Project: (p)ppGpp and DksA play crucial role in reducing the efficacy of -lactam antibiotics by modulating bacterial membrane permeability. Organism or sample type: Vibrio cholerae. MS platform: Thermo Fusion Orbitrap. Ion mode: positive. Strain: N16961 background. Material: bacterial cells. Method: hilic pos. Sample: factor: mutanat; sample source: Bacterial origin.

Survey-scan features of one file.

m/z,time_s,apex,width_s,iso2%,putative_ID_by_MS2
492.324,52,1.6e6,7,5,
545.351,52,1.1e6,5,-,
475.297,52,4.7e5,5,-,
532.355,52,4.7e5,5,-,
525.253,52,4.0e5,5,-,
663.454,52,1.7e5,7,-,
403.111,52,1.6e5,5,-,
725.452,52,1.0e5,5,-,
504.324,54,3.9e6,7,5,
678.507,54,9.2e5,7,-,
704.523,54,7.1e5,5,-,C38H75NO8P+
676.491,54,5.0e5,7,-,C36H71NO8P+
487.297,54,2.4e5,7,-,
336.311,54,1.7e5,7,-,
416.268,54,1.5e5,5,-,
460.294,54,1.4e5,5,-,
708.517,54,1.3e5,7,-,
732.518,54,1.3e5,7,-,
380.337,54,9.4e4,5,-,
444.299,54,8.1e4,7,-,
672.343,54,8.0e4,7,-,
764.544,56,8.5e6,9,14,PG 34:2; C40H75O10P [M+NH4]+
747.516,56,5.4e5,7,8,C40H76O10P+
759.457,56,3.5e5,12,-,
778.559,56,2.4e5,7,23,PG 35:2; C41H77O10P [M+NH4]+
603.535,56,1.5e5,7,-,
805.571,56,8.3e4,7,-,
738.528,58,1.3e7,9,11,PG 32:1; C38H73O10P [M+NH4]+
549.488,58,7.5e6,9,8,C35H65O4+
736.512,58,4.3e6,9,-,PG 32:2; C38H71O10P [M+NH4]+
575.503,58,3.1e6,7,5,
547.472,58,2.2e6,9,-,C35H63O4+
721.501,58,1.1e6,7,9,C38H73O10P [M+H]+
577.519,58,3.3e5,9,11,
719.486,58,2.9e5,9,-,
311.258,58,1.0e5,9,-,C19H35O3+
695.487,58,8.2e4,7,-,
712.512,59,1.2e6,9,8,
710.496,59,9.7e5,9,-,PG 30:1; C36H69O10P [M+NH4]+
523.472,59,8.8e5,9,7,C33H63O4+
521.457,59,6.2e5,7,-,C33H61O4+
680.480,59,1.5e5,7,-,
684.481,59,1.0e5,7,-,
757.442,59,1.0e5,11,-,
698.499,59,9.0e4,7,-,
708.481,59,8.8e4,7,-,
575.490,61,2.6e6,5,-,
530.431,61,3.6e5,7,-,
568.387,61,2.6e5,7,-,
654.332,61,1.8e5,7,-,
578.039,61,9.4e4,7,-,
512.504,63,3.9e6,9,6,C32H66NO3+
540.535,63,1.9e6,9,7,C34H70NO3+
484.472,63,1.8e6,9,-,C30H62NO3+
405.274,63,1.6e5,5,-,
389.254,63,1.0e5,9,-,
476.068,63,8.6e4,7,-,
476.319,63,8.2e4,9,-,
751.511,65,3.2e6,7,12,
456.441,65,1.4e6,7,-,C28H58NO3+
408.368,65,1.2e6,7,-,
502.316,65,6.0e5,7,-,C29H44NO6+
392.255,65,5.6e5,7,-,
473.324,65,5.6e5,5,-,
364.342,65,5.2e5,7,-,
568.566,65,5.1e5,11,7,C36H74NO3+
409.281,65,4.2e5,9,-,
427.247,65,3.1e5,9,-,
428.409,65,2.6e5,7,-,
336.311,65,2.6e5,7,-,
539.240,65,2.2e5,5,-,
510.415,65,2.2e5,7,-,
523.245,65,2.0e5,9,-,
347.315,65,1.8e5,7,-,
405.524,65,1.6e5,7,-,
407.301,65,1.4e5,7,-,
392.829,65,1.3e5,5,-,
540.029,65,1.3e5,11,-,
556.530,65,1.2e5,7,-,
393.286,66,2.0e8,7,3,
376.260,66,4.1e7,7,2,C21H34N3O3+
432.238,66,3.8e7,9,3,
768.538,66,3.5e7,7,12,
415.212,66,2.3e7,9,4,
414.215,66,5.6e6,9,-,
789.467,66,3.2e6,7,13,
846.442,66,2.9e6,5,-,
540.447,66,2.8e6,7,-,C28H62NO8+
496.421,66,2.5e6,7,-,
584.473,66,2.5e6,7,-,
452.394,66,2.2e6,7,-,
628.499,66,1.9e6,5,-,C32H70NO10+
434.312,66,1.7e6,9,3,C23H40N5O3+
672.525,66,1.3e6,5,-,
424.363,66,1.0e6,7,-,
468.389,66,1.0e6,7,-,
512.416,66,8.6e5,11,-,
561.376,66,6.7e5,7,-,
517.350,66,6.4e5,7,-,
380.337,66,6.1e5,7,-,
